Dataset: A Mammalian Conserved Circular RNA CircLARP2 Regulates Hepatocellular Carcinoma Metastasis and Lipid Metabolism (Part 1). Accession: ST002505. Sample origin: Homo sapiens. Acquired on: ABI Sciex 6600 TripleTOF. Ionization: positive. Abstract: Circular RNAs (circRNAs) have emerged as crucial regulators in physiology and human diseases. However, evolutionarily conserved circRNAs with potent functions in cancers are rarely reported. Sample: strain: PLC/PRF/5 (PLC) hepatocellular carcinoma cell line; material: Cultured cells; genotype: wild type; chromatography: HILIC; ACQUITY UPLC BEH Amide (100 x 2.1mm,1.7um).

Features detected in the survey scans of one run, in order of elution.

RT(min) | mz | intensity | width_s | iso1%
13.17 | 747.732 | 1.5e6 | 6 | -
13.18 | 620.597 | 2.1e7 | 6 | 44
13.18 | 684.568 | 3.4e6 | 8 | 59
13.18 | 366.139 | 2.6e6 | 6 | -
13.18 | 664.634 | 1.6e6 | 5 | -
13.20 | 1288.185 | 4.7e6 | 5 | 93
13.20 | 584.576 | 4.7e6 | 7 | 44
13.21 | 801.654 | 1.2e7 | 4 | -
13.21 | 811.665 | 1.1e7 | 5 | 52
13.21 | 898.665 | 3.4e6 | 9 | 57
13.21 | 1263.175 | 2.1e6 | 15 | 44
13.22 | 960.733 | 1.8e7 | 7 | 55
13.22 | 982.715 | 1.8e7 | 6 | 60
13.22 | 942.723 | 1.1e7 | 7 | 59
13.22 | 658.552 | 2.4e6 | 6 | 41
13.22 | 848.681 | 1.6e6 | 7 | -
13.23 | 618.617 | 1.1e7 | 6 | 42
13.23 | 636.628 | 1.4e6 | 6 | 59
13.23 | 600.607 | 1.4e6 | 7 | 60
13.25 | 668.652 | 3.3e6 | 6 | 57
13.25 | 992.759 | 3.1e6 | 6 | 65
13.25 | 1014.740 | 2.5e6 | 6 | 58
13.26 | 856.677 | 1.9e7 | 9 | 53
13.26 | 846.672 | 1.6e7 | 9 | 60
13.26 | 822.631 | 1.0e7 | 15 | -
13.26 | 831.665 | 4.7e6 | 23 | -
13.26 | 770.604 | 4.0e6 | 9 | 53
13.26 | 1225.826 | 3.4e6 | 6 | 67
13.26 | 669.543 | 3.2e6 | 9 | 41
13.26 | 796.618 | 2.8e6 | 12 | -
13.26 | 675.532 | 2.4e6 | 8 | 43
13.26 | 385.273 | 2.0e6 | 8 | 27
13.26 | 841.716 | 1.6e6 | 10 | 56
13.26 | 865.652 | 1.6e6 | 7 | 55
13.29 | 882.693 | 2.4e6 | 17 | 57
13.29 | 878.657 | 1.7e6 | 8 | 84
13.29 | 1633.339 | 1.7e6 | 6 | 93
13.31 | 833.709 | 3.4e6 | 8 | 51
13.32 | 830.662 | 8.3e6 | 23 | -
13.32 | 850.667 | 8.1e6 | 7 | 55
13.32 | 839.639 | 6.1e6 | 8 | 62
13.32 | 891.653 | 3.6e6 | 8 | 45
13.32 | 764.593 | 2.5e6 | 8 | 40
13.32 | 821.159 | 1.7e6 | 5 | -
13.32 | 783.671 | 1.6e6 | 8 | -
13.32 | 1602.355 | 1.5e6 | 5 | 90
13.33 | 1159.818 | 5.4e6 | 4 | 67
13.33 | 832.620 | 4.4e6 | 7 | 58
13.33 | 885.637 | 1.9e6 | 9 | 53
13.33 | 872.648 | 1.5e6 | 9 | -
13.35 | 1177.828 | 2.2e7 | 8 | 71
13.35 | 1222.886 | 3.4e6 | 7 | 76
13.35 | 631.526 | 2.8e6 | 10 | 40
13.35 | 1194.856 | 2.2e6 | 7 | 84
13.37 | 1215.784 | 3.1e6 | 6 | 80
13.38 | 1184.799 | 5.5e6 | 6 | 65
13.38 | 657.542 | 2.6e6 | 7 | -
13.38 | 658.648 | 2.6e6 | 6 | 51
13.40 | 1162.817 | 7.7e6 | 7 | 67
13.40 | 798.633 | 3.6e6 | 12 | 46
13.40 | 644.594 | 3.4e6 | 6 | 50
13.40 | 1144.806 | 2.5e6 | 6 | 81
13.41 | 622.612 | 9.5e6 | 7 | 48
13.43 | 652.622 | 1.4e6 | 8 | 48
13.43 | 1375.880 | 1.3e6 | 8 | -
13.46 | 596.597 | 1.4e7 | 5 | 45
13.46 | 1181.859 | 1.2e7 | 6 | 74
13.46 | 578.586 | 3.5e6 | 6 | 41
13.46 | 618.579 | 2.9e6 | 8 | 55
13.46 | 924.742 | 2.8e6 | 9 | 67
13.47 | 650.643 | 1.4e7 | 6 | 41
13.47 | 828.681 | 1.3e7 | 23 | 58
13.47 | 956.738 | 1.2e7 | 7 | 60
13.47 | 834.677 | 9.9e6 | 7 | 49
13.47 | 1174.757 | 9.9e6 | 7 | 68
13.47 | 614.622 | 9.7e6 | 6 | 51
13.47 | 593.597 | 8.8e6 | 5 | 43
13.47 | 812.696 | 8.3e6 | 6 | -
13.47 | 944.708 | 7.7e6 | 7 | 59
13.47 | 794.685 | 6.7e6 | 7 | 52
13.47 | 975.752 | 5.7e6 | 10 | 35
13.47 | 1153.828 | 4.9e6 | 7 | 76
13.47 | 904.715 | 2.4e6 | 8 | 60
13.47 | 1220.754 | 2.1e6 | 8 | 77
13.47 | 1155.772 | 1.6e6 | 5 | 158
13.47 | 1189.712 | 1.5e6 | 7 | 69
13.47 | 310.310 | 1.4e6 | 7 | -
13.47 | 940.736 | 1.4e6 | 5 | 60
13.49 | 878.698 | 1.5e7 | 9 | 62
13.49 | 264.268 | 1.3e7 | 8 | 25
13.49 | 666.638 | 7.2e6 | 7 | 48
13.49 | 677.546 | 4.2e6 | 10 | 47
13.49 | 786.680 | 4.1e6 | 6 | -
13.49 | 606.617 | 2.1e6 | 6 | 38
13.49 | 655.565 | 1.8e6 | 10 | -
13.49 | 1363.879 | 1.8e6 | 4 | 54
13.49 | 615.580 | 1.7e6 | 6 | -
13.49 | 901.669 | 1.6e6 | 10 | 55
13.50 | 824.646 | 6.7e6 | 7 | 58
13.50 | 1226.768 | 2.0e6 | 11 | 73
